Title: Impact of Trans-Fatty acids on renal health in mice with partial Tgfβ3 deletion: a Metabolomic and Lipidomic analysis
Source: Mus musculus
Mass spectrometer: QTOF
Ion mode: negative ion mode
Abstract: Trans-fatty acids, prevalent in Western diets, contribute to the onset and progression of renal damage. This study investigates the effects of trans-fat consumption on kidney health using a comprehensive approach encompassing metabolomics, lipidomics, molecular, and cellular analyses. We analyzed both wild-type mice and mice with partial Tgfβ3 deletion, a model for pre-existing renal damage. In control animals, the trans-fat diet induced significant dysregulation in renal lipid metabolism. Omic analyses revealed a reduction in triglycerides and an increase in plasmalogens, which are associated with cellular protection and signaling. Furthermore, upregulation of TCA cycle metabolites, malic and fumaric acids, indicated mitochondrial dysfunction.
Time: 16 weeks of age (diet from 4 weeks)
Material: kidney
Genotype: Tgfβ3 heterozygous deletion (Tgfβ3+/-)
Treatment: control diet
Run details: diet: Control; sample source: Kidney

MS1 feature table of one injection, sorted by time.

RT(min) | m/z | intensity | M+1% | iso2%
34.31 | 467.917 | 8.9e2 | - | -
34.34 | 100.953 | 1.0e3 | - | -
34.36 | 304.031 | 1.3e3 | - | -
34.36 | 264.903 | 9.6e2 | - | -
34.38 | 186.934 | 1.0e3 | - | -
34.38 | 268.980 | 9.4e2 | - | -
34.39 | 248.582 | 1.6e3 | - | -
34.39 | 263.866 | 1.1e3 | - | -
34.39 | 212.022 | 8.9e2 | - | -
34.41 | 297.907 | 9.4e2 | - | -
34.43 | 327.972 | 1.2e3 | - | -
34.43 | 371.954 | 9.1e2 | - | -
34.46 | 241.071 | 1.3e3 | - | -
34.48 | 146.955 | 2.5e3 | - | -
34.48 | 268.984 | 1.1e3 | - | -
34.49 | 386.984 | 1.2e3 | - | -
34.51 | 295.993 | 1.9e3 | - | -
34.51 | 292.984 | 1.8e3 | - | -
34.51 | 419.978 | 9.1e2 | - | -
34.54 | 432.001 | 1.1e3 | - | -
34.58 | 431.977 | 1.2e3 | - | -
34.63 | 256.934 | 1.6e3 | - | -
34.63 | 307.969 | 9.5e2 | - | -
34.64 | 221.969 | 1.4e3 | - | -
34.68 | 239.905 | 1.6e3 | - | -
34.68 | 239.018 | 9.3e2 | - | -
34.69 | 218.885 | 1.1e3 | - | -
34.73 | 236.913 | 9.2e2 | - | -
34.76 | 289.905 | 9.6e2 | - | -
34.78 | 184.003 | 2.0e3 | - | -
34.79 | 296.991 | 1.3e3 | - | -
34.84 | 256.953 | 1.2e3 | - | -
34.84 | 148.963 | 8.9e2 | - | -
34.86 | 162.838 | 8.8e2 | - | -
34.89 | 311.963 | 1.2e3 | - | -
34.91 | 255.943 | 1.3e3 | - | -
34.93 | 297.902 | 1.1e3 | - | -
34.94 | 218.885 | 1.5e3 | - | -
34.94 | 384.953 | 9.3e2 | - | -
34.96 | 255.945 | 1.0e3 | - | -
34.96 | 405.047 | 1.0e3 | - | -
34.98 | 100.953 | 1.1e3 | - | -
34.98 | 218.981 | 1.0e3 | - | -
34.99 | 420.845 | 1.3e3 | - | -
34.99 | 431.977 | 1.2e3 | - | -
35.01 | 235.925 | 1.9e3 | - | -
35.03 | 371.957 | 9.2e2 | - | -
35.04 | 236.967 | 1.3e3 | - | -
35.06 | 253.923 | 1.1e3 | - | -
35.08 | 176.951 | 1.2e3 | - | -
35.08 | 208.985 | 9.5e2 | - | -
35.16 | 172.866 | 9.8e2 | - | -
35.21 | 242.984 | 9.7e2 | - | -
35.29 | 228.991 | 9.4e2 | - | -
35.31 | 221.967 | 1.4e3 | - | -
35.33 | 236.951 | 1.7e3 | - | -
35.44 | 297.900 | 9.5e2 | - | -
35.44 | 221.975 | 9.4e2 | - | -
35.49 | 831.950 | 1.2e3 | - | -
35.53 | 176.979 | 9.8e2 | - | -
35.54 | 432.001 | 1.0e3 | - | -
35.56 | 938.932 | 2.8e3 | - | -
35.58 | 256.938 | 1.5e3 | - | -
35.58 | 236.968 | 9.4e2 | - | -
35.61 | 431.976 | 1.0e3 | - | -
35.66 | 227.913 | 8.9e2 | - | -
35.68 | 235.925 | 1.8e3 | - | -
35.69 | 352.860 | 2.8e3 | - | -
35.79 | 239.907 | 1.2e3 | - | -
35.81 | 259.022 | 1.1e3 | - | -
35.83 | 310.986 | 1.1e3 | - | -
35.84 | 182.915 | 9.1e2 | - | -
35.84 | 266.151 | 9.0e2 | - | -
35.98 | 371.956 | 9.2e2 | - | -
36.08 | 221.973 | 1.1e3 | - | -
36.08 | 181.977 | 9.0e2 | - | -
36.09 | 431.977 | 1.2e3 | - | -
36.11 | 180.900 | 1.7e3 | - | -
36.11 | 291.903 | 9.1e2 | - | -
36.13 | 239.904 | 1.6e3 | - | -
36.18 | 221.969 | 1.1e3 | - | -
36.19 | 218.982 | 1.0e3 | - | -
36.21 | 297.905 | 1.1e3 | - | -
36.24 | 310.932 | 9.1e2 | - | -
36.34 | 176.949 | 1.1e3 | - | -
36.36 | 235.925 | 1.7e3 | - | -
36.39 | 236.968 | 9.7e2 | - | -
36.43 | 152.994 | 1.3e3 | - | -
36.44 | 146.956 | 1.8e3 | - | -
36.56 | 253.921 | 1.8e3 | - | -
36.58 | 289.907 | 1.0e3 | - | -
36.59 | 186.934 | 1.0e3 | - | -
36.59 | 221.972 | 1.0e3 | - | -
36.69 | 235.925 | 1.7e3 | - | -
36.73 | 248.964 | 1.1e3 | - | -
36.74 | 255.945 | 1.0e3 | - | -
36.79 | 146.956 | 1.7e3 | - | -
36.83 | 218.980 | 1.0e3 | - | -
36.84 | 176.950 | 1.0e3 | - | -
36.86 | 151.890 | 1.2e3 | - | -
36.93 | 172.966 | 1.0e3 | - | -
36.98 | 300.937 | 9.8e2 | - | -
37.01 | 204.957 | 1.1e3 | - | -
37.11 | 146.956 | 1.7e3 | - | -
37.11 | 285.927 | 1.1e3 | - | -
37.13 | 235.925 | 1.6e3 | - | -
37.18 | 218.981 | 9.6e2 | - | -
37.18 | 310.986 | 9.5e2 | - | -
37.19 | 156.996 | 1.3e3 | - | -
37.23 | 236.951 | 1.4e3 | - | -
37.28 | 158.948 | 1.1e3 | - | -
37.34 | 140.941 | 1.1e3 | - | -
37.38 | 209.929 | 1.1e3 | - | -
37.41 | 365.920 | 1.0e3 | - | -
37.41 | 431.976 | 9.2e2 | - | -
37.46 | 180.910 | 1.7e3 | - | -
37.46 | 181.977 | 9.0e2 | - | -
37.48 | 221.970 | 9.4e2 | - | -
37.51 | 292.983 | 1.1e3 | - | -
37.51 | 278.913 | 9.0e2 | - | -
37.53 | 176.958 | 9.7e2 | - | -
37.53 | 136.921 | 9.0e2 | - | -
37.58 | 221.976 | 9.2e2 | - | -
37.59 | 118.941 | 9.1e2 | - | -
37.61 | 420.845 | 9.7e2 | - | -
37.64 | 235.925 | 1.8e3 | - | -
37.68 | 253.920 | 1.9e3 | - | -
37.71 | 255.944 | 1.1e3 | - | -
37.74 | 152.994 | 1.2e3 | - | -
37.74 | 311.962 | 8.9e2 | - | -
37.89 | 154.991 | 2.7e3 | - | -
37.89 | 102.933 | 1.0e3 | - | -
37.91 | 152.994 | 1.2e3 | - | -
38.09 | 176.949 | 9.4e2 | - | -
38.13 | 156.997 | 1.1e3 | - | -
38.18 | 150.914 | 1.1e3 | - | -
38.21 | 119.010 | 1.0e3 | - | -
38.38 | 253.920 | 1.4e3 | - | -
38.41 | 213.017 | 9.5e2 | - | -
38.49 | 146.956 | 1.6e3 | - | -
38.58 | 221.970 | 9.2e2 | - | -
38.64 | 292.981 | 1.2e3 | - | -
38.74 | 292.985 | 1.0e3 | - | -
38.76 | 255.943 | 9.5e2 | - | -
38.83 | 221.974 | 1.1e3 | - | -
38.88 | 218.868 | 1.2e3 | - | -
38.99 | 310.986 | 1.0e3 | - | -
39.04 | 236.950 | 1.1e3 | - | -
39.23 | 221.967 | 9.0e2 | - | -
39.34 | 154.991 | 2.1e3 | - | -
39.44 | 102.934 | 1.2e3 | - | -
39.44 | 164.930 | 1.1e3 | - | -
39.56 | 176.951 | 1.1e3 | - | -
39.59 | 420.845 | 9.5e2 | - | -
39.81 | 93.035 | 2.7e3 | - | -
